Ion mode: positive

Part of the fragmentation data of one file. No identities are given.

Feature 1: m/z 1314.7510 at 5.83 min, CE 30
(1265.7067 3)
(1234.4149 3)
(1214.2950 3)
(1176.8291 3)
(1113.1740 3)
(1110.7821 7)
(1076.7974 4)
(1076.7848 5)
(1042.8003 21)
(1008.8035 12)
(976.2385 3)
(974.8135 27)
(972.7562 3)
(940.8185 8)
(906.8254 36)
(886.0689 3)
(850.1234 3)
(838.8380 31)
(770.8524 29)
(702.8625 12)
(634.8751 10)
(608.8831 3)
(592.7308 3)
(566.8894 12)
(498.9021 12)
(476.4734 3)
(430.9138 47)
(416.3213 3)
(415.4860 3)
(362.9265 36)
(357.2709 3)
(343.9110 3)
(305.7069 3)
(294.9388 6)
(264.9060 3)
(226.9515 100)

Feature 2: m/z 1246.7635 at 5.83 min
(1246.7637 100)

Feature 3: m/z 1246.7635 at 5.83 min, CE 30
(1042.7996 4)
(1042.7946 3)
(974.8132 10)
(940.8176 3)
(906.8261 19)
(872.8298 2)
(838.8383 27)
(770.8513 26)
(702.8636 30)
(634.8766 11)
(634.8723 3)
(566.8890 8)
(498.9013 9)
(430.9139 39)
(362.9263 37)
(294.9391 6)
(226.9514 100)
(158.9642 43)
(90.9772 27)

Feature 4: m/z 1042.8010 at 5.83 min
(1042.8010 100)

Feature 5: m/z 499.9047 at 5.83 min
(499.9048 8)
(498.9015 100)

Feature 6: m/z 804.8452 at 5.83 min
(804.8451 100)

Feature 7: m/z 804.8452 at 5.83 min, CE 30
(770.8524 11)
(770.8469 4)
(702.8632 11)
(634.8768 10)
(601.2950 2)
(578.2736 2)
(566.8881 10)
(513.4113 2)
(498.9014 9)
(440.9184 2)
(430.9139 30)
(362.9262 33)
(294.9391 6)
(292.2021 2)
(289.8571 2)
(226.9515 100)
(172.8908 2)
(166.7975 2)
(158.9641 44)

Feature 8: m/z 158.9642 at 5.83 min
(158.9641 100)

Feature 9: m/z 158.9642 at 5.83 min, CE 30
(90.9772 100)
(72.0450 5)

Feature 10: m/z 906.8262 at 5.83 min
(906.8264 100)

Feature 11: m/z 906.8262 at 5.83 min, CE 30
(770.8497 3)
(702.8636 13)
(634.8762 19)
(566.8887 23)
(498.9012 24)
(430.9137 24)
(362.9261 28)
(294.9389 6)
(226.9514 100)
(158.9641 45)
(90.9772 47)

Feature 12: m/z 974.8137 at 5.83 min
(974.8137 100)

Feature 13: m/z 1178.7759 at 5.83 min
(1178.7759 100)

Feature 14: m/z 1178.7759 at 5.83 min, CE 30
(974.8126 5)
(906.8259 16)
(838.8388 31)
(770.8513 39)
(702.8640 25)
(634.8765 15)
(566.8889 9)
(498.9014 10)
(430.9138 41)
(362.9263 45)
(294.9389 7)
(226.9514 100)
(158.9641 45)
(90.9772 36)

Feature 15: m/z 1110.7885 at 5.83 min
(1110.7887 100)

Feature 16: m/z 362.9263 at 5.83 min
(362.9263 100)

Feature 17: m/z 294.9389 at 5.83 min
(294.9389 100)

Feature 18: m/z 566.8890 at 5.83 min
(566.8891 100)

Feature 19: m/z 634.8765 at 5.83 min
(634.8766 100)

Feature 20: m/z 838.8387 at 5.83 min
(838.8388 100)

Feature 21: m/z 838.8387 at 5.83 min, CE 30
(702.8630 5)
(634.8757 8)
(566.8886 19)
(498.9011 12)
(430.9137 37)
(362.9261 15)
(294.9388 4)
(226.9514 100)
(158.9641 52)
(90.9772 56)

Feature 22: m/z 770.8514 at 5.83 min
(770.8516 100)

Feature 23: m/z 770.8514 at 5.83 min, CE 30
(566.8887 5)
(498.9012 14)
(430.9138 45)
(362.9262 30)
(294.9389 3)
(226.9514 100)
(158.9641 47)
(90.9772 57)

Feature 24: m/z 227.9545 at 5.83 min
(227.9545 4)
(226.9515 100)

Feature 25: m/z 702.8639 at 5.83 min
(702.8640 100)

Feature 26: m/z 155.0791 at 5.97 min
(155.0791 100)

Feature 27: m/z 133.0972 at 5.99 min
(133.0972 100)

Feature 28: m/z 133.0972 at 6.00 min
(133.0972 100)

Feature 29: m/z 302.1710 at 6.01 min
(302.1712 100)

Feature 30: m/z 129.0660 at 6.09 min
(129.0660 100)
